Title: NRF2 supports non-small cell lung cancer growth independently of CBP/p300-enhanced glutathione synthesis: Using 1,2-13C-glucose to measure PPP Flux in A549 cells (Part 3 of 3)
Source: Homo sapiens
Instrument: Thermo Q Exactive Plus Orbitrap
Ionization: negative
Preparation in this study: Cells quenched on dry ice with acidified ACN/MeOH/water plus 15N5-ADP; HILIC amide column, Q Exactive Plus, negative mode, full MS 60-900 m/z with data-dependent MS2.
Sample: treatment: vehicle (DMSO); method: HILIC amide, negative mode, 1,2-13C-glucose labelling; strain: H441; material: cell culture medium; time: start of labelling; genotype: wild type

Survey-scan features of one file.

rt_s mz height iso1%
228 425.049 8.5e4 -
228 234.029 7.8e4 -
229 300.009 9.4e4 -
229 421.076 7.1e4 -
229 154.994 6.8e4 -
229 159.102 6.6e4 -
229 283.228 6.2e4 -
229 416.581 9.4e4 -
229 267.233 7.3e4 -
229 187.024 7.2e4 -
229 99.007 5.4e5 -
229 201.996 2.5e5 -
229 125.899 1.7e5 -
229 216.944 1.1e5 -
229 290.984 6.9e4 -
230 345.051 2.7e5 -
230 199.097 6.8e4 -
230 199.022 6.6e4 -
230 83.049 6.3e4 -
230 214.987 9.1e4 -
230 449.089 5.9e4 -
230 193.921 5.7e4 -
230 223.539 2.5e5 -
230 122.023 7.7e4 -
230 189.040 7.6e4 -
230 146.053 7.0e4 -
230 141.007 6.8e4 -
231 141.070 2.1e5 -
231 125.899 1.7e5 -
231 60.031 1.6e5 -
231 197.048 6.0e4 -
231 73.028 9.3e5 6
231 305.023 2.5e5 -
231 60.014 1.1e5 -
231 266.046 9.5e4 -
231 166.014 6.3e4 -
231 222.968 6.1e4 -
231 191.921 5.9e4 -
231 131.034 5.2e5 -
231 169.876 3.2e5 -
231 347.043 6.5e4 -
231 288.909 6.0e4 -
231 128.009 5.9e4 -
231 140.962 2.0e5 -
231 201.042 1.2e5 -
232 202.025 1.5e5 -
232 241.050 1.3e5 -
232 208.032 1.4e5 -
232 211.170 9.6e4 -
232 174.992 2.1e5 -
232 364.727 5.8e4 -
232 125.899 1.8e5 -
232 175.060 6.3e4 -
233 435.084 1.8e5 27
233 478.986 7.9e4 -
233 267.030 6.7e4 -
233 121.040 1.5e5 -
233 134.893 1.5e5 -
233 126.055 8.3e4 -
233 99.007 7.4e4 -
233 122.023 7.0e4 -
234 249.100 1.8e5 -
234 161.045 1.7e5 -
234 203.055 7.8e4 -
234 217.106 7.3e4 -
234 359.015 6.7e4 -
234 138.019 6.1e4 -
234 155.063 5.9e4 -
234 116.933 2.8e5 -
234 141.070 2.0e5 -
234 192.883 7.7e4 -
234 173.117 6.7e4 -
234 112.998 6.1e4 -
234 311.567 5.9e4 -
234 402.085 5.7e4 -
234 118.926 2.5e5 -
234 333.562 1.5e5 -
234 387.026 1.3e5 -
234 211.133 6.1e4 -
234 155.008 5.8e4 -
234 217.037 1.1e5 -
234 347.043 7.2e4 -
235 447.083 1.1e6 21
235 103.002 5.1e5 -
235 125.899 1.9e5 -
235 116.971 1.0e5 -
235 366.548 1.0e5 -
235 314.980 7.1e4 -
235 137.026 6.0e4 -
235 357.061 5.8e4 -
235 138.970 3.5e5 -
235 112.039 9.0e4 -
235 105.954 6.3e4 -
235 310.036 9.4e5 -
235 116.933 2.6e5 -
235 135.970 4.5e5 -
235 334.063 6.2e4 -
235 176.842 5.9e4 -
236 99.007 6.9e4 -
236 449.063 8.1e4 -
236 125.899 2.0e5 -
236 140.961 1.9e5 -
236 295.264 6.0e4 -
237 248.846 1.5e5 -
237 294.982 7.5e4 -
237 404.105 7.5e4 -
237 216.899 7.0e4 -
237 208.025 6.0e4 -
237 116.971 1.1e5 -
237 95.980 1.0e5 -
237 712.121 6.3e4 -
237 122.023 8.9e4 -
237 201.042 5.8e4 -
238 141.010 1.4e5 -
238 425.070 1.2e5 -
238 365.723 7.1e4 -
238 136.891 6.0e4 -
238 124.040 5.9e4 -
238 169.876 2.9e5 -
239 327.063 9.8e5 -
239 419.089 6.1e5 26
239 381.009 2.9e5 -
239 217.011 1.4e5 -
239 147.029 7.7e4 -
239 178.983 6.9e4 -
239 215.056 6.3e4 -
239 279.000 5.7e4 -
239 311.039 1.9e5 -
239 339.327 7.3e4 -
239 118.926 2.4e5 -
239 146.907 2.1e5 -
239 365.389 1.2e5 -
239 116.971 9.4e4 -
239 248.990 8.7e4 -
239 96.975 6.2e5 -
239 121.040 1.5e5 -
239 328.065 1.4e5 -
239 176.948 5.9e4 -
240 117.927 9.3e5 -
240 425.572 6.8e4 -
240 61.971 2.1e5 -
240 141.023 7.2e4 -
240 116.886 6.7e4 -
240 141.054 6.2e4 -
240 400.070 5.9e4 -
240 142.040 5.8e4 -
240 98.971 4.1e5 -
240 122.023 6.9e4 -
241 365.054 1.4e5 -
241 181.009 7.7e4 -
241 155.008 5.7e4 -
241 193.921 5.7e4 -
241 174.933 5.7e4 -
241 417.574 1.5e5 -
241 122.023 8.3e4 -
241 317.030 5.6e4 -
242 141.070 1.7e5 -
242 165.021 8.0e4 -
242 125.899 2.2e5 -
242 118.926 2.0e5 -
242 343.570 6.4e4 -
242 288.909 6.2e4 -
242 105.988 5.8e4 -
242 249.100 1.5e5 -
242 155.063 6.5e4 -
242 158.992 6.3e4 -
243 129.055 4.2e5 -
243 199.987 6.4e4 -
243 95.980 6.1e4 -
243 248.990 7.5e4 -
243 140.963 1.5e5 -
243 538.998 6.6e4 -
243 94.979 7.7e5 -
243 209.040 8.1e4 -
243 279.000 6.4e4 -
243 122.023 5.7e4 -
244 342.567 4.0e5 41
244 352.057 8.6e4 -
244 91.029 5.0e5 -
244 118.926 2.4e5 -
244 141.070 1.6e5 -
244 217.011 1.3e5 -
244 545.015 7.6e4 -
244 217.106 7.0e4 -
244 216.994 5.9e4 -
244 169.877 3.1e5 -
244 62.003 2.2e5 -
244 141.010 1.5e5 -
245 463.012 1.5e5 21
245 403.079 8.6e4 -
245 224.877 6.8e4 -
245 155.063 6.6e4 -
245 125.899 1.9e5 -
245 370.403 6.9e4 92
246 423.589 9.3e4 -
246 121.029 5.6e5 -
246 115.919 1.2e5 -
246 367.541 1.1e5 -
246 116.971 9.4e4 -
246 357.553 8.1e4 -
